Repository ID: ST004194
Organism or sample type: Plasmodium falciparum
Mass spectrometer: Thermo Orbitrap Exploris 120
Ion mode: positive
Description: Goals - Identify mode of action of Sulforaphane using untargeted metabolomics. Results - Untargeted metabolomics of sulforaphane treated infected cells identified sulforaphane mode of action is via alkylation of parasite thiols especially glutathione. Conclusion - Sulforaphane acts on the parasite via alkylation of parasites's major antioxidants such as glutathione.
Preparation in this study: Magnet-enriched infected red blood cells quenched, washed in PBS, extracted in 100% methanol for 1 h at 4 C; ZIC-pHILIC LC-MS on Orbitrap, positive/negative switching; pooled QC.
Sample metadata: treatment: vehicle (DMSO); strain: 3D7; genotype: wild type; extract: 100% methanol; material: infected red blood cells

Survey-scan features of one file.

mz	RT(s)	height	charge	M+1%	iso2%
129.102	625	5.2e5	-	-	-
454.848	625	4.2e5	-	-	-
668.611	625	3.8e5	-	-	-
177.087	625	3.6e5	-	-	-
1015.149	625	3.1e5	-	-	-
435.333	625	2.9e5	-	-	-
598.417	625	2.8e5	-	-	-
769.661	625	2.7e5	-	-	-
544.237	625	2.6e5	-	-	-
529.062	625	2.5e5	-	-	-
124.059	626	6.0e5	-	-	-
733.557	626	2.8e5	-	-	-
801.685	626	2.7e5	-	-	-
170.058	627	2.0e6	-	-	-
809.589	627	3.9e5	-	-	-
786.656	627	2.6e5	-	-	-
734.570	628	2.0e6	-	-	-
214.099	628	1.1e6	-	-	-
266.142	628	8.8e5	-	-	-
1006.662	628	8.5e5	1	46	-
342.166	628	5.9e5	-	-	-
103.123	628	3.2e5	-	-	-
724.083	628	3.2e5	-	-	-
262.051	628	2.5e5	-	-	-
171.149	628	5.8e5	-	-	-
291.499	628	5.7e5	-	-	-
675.101	628	4.0e5	2	51	-
248.035	628	2.9e5	-	-	-
168.069	629	2.6e5	-	-	-
212.088	630	1.4e6	-	-	-
213.095	630	1.1e6	-	-	-
250.047	630	8.9e5	-	-	-
227.168	630	4.0e5	-	-	-
234.097	630	3.4e5	-	-	-
285.743	630	3.1e5	-	-	-
212.109	630	3.1e5	-	-	-
185.077	630	3.0e5	-	-	-
332.091	630	2.6e5	-	-	-
166.089	631	2.3e6	-	-	-
212.102	631	1.7e6	-	-	-
432.220	631	1.6e6	1	18	-
875.204	631	1.2e6	1	35	-
444.201	631	1.0e6	1	24	-
381.146	631	7.9e5	-	-	-
323.164	631	7.3e5	2	23	-
679.550	631	5.4e5	-	-	-
136.062	631	5.3e5	-	-	-
227.183	631	5.2e5	-	-	-
900.173	631	4.3e5	-	-	-
497.337	631	4.2e5	-	-	-
238.099	631	3.4e5	-	-	-
542.289	631	3.4e5	-	-	-
684.582	631	3.3e5	-	-	-
375.199	631	2.7e5	-	-	-
291.834	631	2.6e5	-	-	-
242.115	631	2.5e5	-	-	-
710.310	632	9.5e5	1	41	-
230.079	632	4.9e5	-	-	-
763.596	632	3.5e5	-	-	-
252.144	632	3.1e5	-	-	-
266.644	632	2.5e5	-	-	-
247.140	634	8.5e5	-	-	-
456.209	634	6.0e5	-	-	-
362.077	634	4.3e5	-	-	-
213.092	634	4.0e5	-	-	-
300.197	634	4.0e5	-	-	-
911.162	634	3.0e5	-	-	-
701.339	634	2.9e5	-	-	-
424.187	634	2.7e5	-	-	-
382.201	634	2.4e5	-	-	-
216.159	634	2.3e5	-	-	-
331.254	635	2.9e5	-	-	-
586.311	635	2.9e5	-	-	-
395.161	635	2.4e5	-	-	-
375.224	636	2.1e6	1	19	-
344.066	637	2.3e6	1	16	-
112.050	637	9.0e5	-	-	-
214.119	637	7.4e5	-	-	-
413.790	637	5.5e5	-	-	-
257.153	637	4.9e5	-	-	-
629.326	637	4.0e5	-	-	-
235.689	637	3.8e5	-	-	-
301.179	637	3.0e5	-	-	-
258.100	637	3.0e5	-	-	-
237.064	637	2.4e5	-	-	-
362.084	637	2.4e5	-	-	-
247.092	638	1.3e6	-	-	-
212.090	638	7.2e5	-	-	-
495.102	638	6.4e5	-	-	-
326.182	638	5.9e5	-	-	-
191.103	638	5.1e5	-	-	-
760.757	638	4.8e5	-	-	-
439.194	638	4.5e5	-	-	-
315.159	638	3.8e5	-	-	-
212.106	638	3.5e5	-	-	-
855.350	638	2.7e5	-	-	-
453.376	638	2.6e5	-	-	-
231.145	638	2.6e5	-	-	-
261.145	638	2.5e5	-	-	-
170.140	638	2.3e5	-	-	-
340.273	638	8.1e5	2	34	-
258.119	638	6.0e5	-	-	-
475.873	638	3.9e5	-	-	-
426.048	638	3.5e5	-	-	-
760.311	638	2.8e5	-	-	-
242.223	638	2.4e5	-	-	-
351.250	639	4.7e5	-	-	-
149.023	639	2.9e5	-	-	-
333.054	639	2.8e5	-	-	-
309.129	640	8.0e5	-	-	-
684.482	640	4.1e5	-	-	-
292.150	640	3.1e5	-	-	-
469.198	641	9.1e5	-	-	-
336.087	641	8.2e5	-	-	-
445.165	641	5.6e5	-	-	-
276.728	641	3.3e5	-	-	-
333.169	641	2.8e5	-	-	-
259.107	641	2.8e5	-	-	-
219.134	641	2.4e5	-	-	-
250.051	642	9.1e5	-	-	-
72.044	642	5.7e5	-	-	-
104.107	642	5.2e5	-	-	-
760.538	642	3.7e5	-	-	-
680.013	642	2.5e5	-	-	-
280.092	643	2.0e6	-	-	-
425.045	643	2.0e6	-	-	-
432.307	643	9.1e5	-	-	-
122.081	643	5.7e5	-	-	-
258.101	643	4.2e5	-	-	-
215.175	643	3.8e5	-	-	-
549.271	643	3.5e5	-	-	-
641.282	643	2.7e5	-	-	-
300.159	643	2.6e5	-	-	-
279.093	643	2.4e5	-	-	-
296.066	643	2.4e5	-	-	-
347.193	644	8.0e5	-	-	-
395.215	644	5.7e5	-	-	-
310.075	644	2.5e5	-	-	-
89.071	645	1.3e6	-	-	-
277.103	645	1.3e6	-	-	-
418.291	645	9.8e5	-	-	-
322.161	645	3.1e5	-	-	-
684.683	645	3.0e5	-	-	-
416.156	645	3.0e5	-	-	-
428.276	645	2.8e5	-	-	-
299.085	645	2.7e5	-	-	-
100.039	645	2.4e5	-	-	-
340.775	646	2.4e5	-	-	-
430.193	647	4.0e5	-	-	-
383.204	647	3.3e5	-	-	-
355.223	647	3.1e5	-	-	-
377.203	648	5.8e5	-	-	-
205.068	649	1.7e6	-	-	-
453.360	649	7.4e5	-	-	-
403.194	649	3.9e5	-	-	-
679.542	649	3.7e5	-	-	-
304.114	649	2.8e5	-	-	-
308.101	649	8.3e5	-	-	-
417.246	649	5.5e5	-	-	-
541.161	649	4.6e5	-	-	-
342.141	649	4.3e5	-	-	-
306.076	650	6.7e5	-	-	-
228.100	650	5.5e5	-	-	-
487.263	650	4.6e5	-	-	-
91.095	650	2.5e5	-	-	-
146.081	650	2.5e5	-	-	-
308.079	651	1.4e6	-	-	-
340.246	651	6.7e5	2	39	-
638.161	651	4.1e5	-	-	-
321.166	651	2.8e5	-	-	-
419.295	651	2.4e5	-	-	-
177.100	652	1.6e6	2	16	-
498.256	652	9.8e5	1	31	-
106.086	652	5.9e5	-	-	-
251.124	652	5.8e5	-	-	-
346.047	652	5.6e5	-	-	-
679.473	652	5.3e5	-	-	-
760.312	652	3.8e5	-	-	-
227.168	652	3.8e5	-	-	-
252.073	652	3.7e5	-	-	-
923.261	652	2.8e5	-	-	-
205.118	652	2.5e5	-	-	-
245.059	652	2.4e5	-	-	-
198.149	652	2.4e5	-	-	-
359.193	652	2.4e5	-	-	-
244.202	653	2.1e6	1	15	-
144.982	653	1.9e6	-	-	-
89.071	653	1.6e6	-	-	-
309.089	653	1.5e6	-	-	-
353.193	653	9.8e5	-	-	-
179.048	653	9.6e5	-	-	-
148.589	653	8.8e5	-	-	-
233.059	653	7.3e5	-	-	-
272.233	653	7.0e5	-	-	-
233.077	653	6.1e5	-	-	-
276.119	653	4.1e5	-	-	-
619.019	653	4.1e5	-	-	-
157.170	653	3.0e5	-	-	-
413.745	653	3.0e5	-	-	-
446.323	653	2.9e5	-	-	-
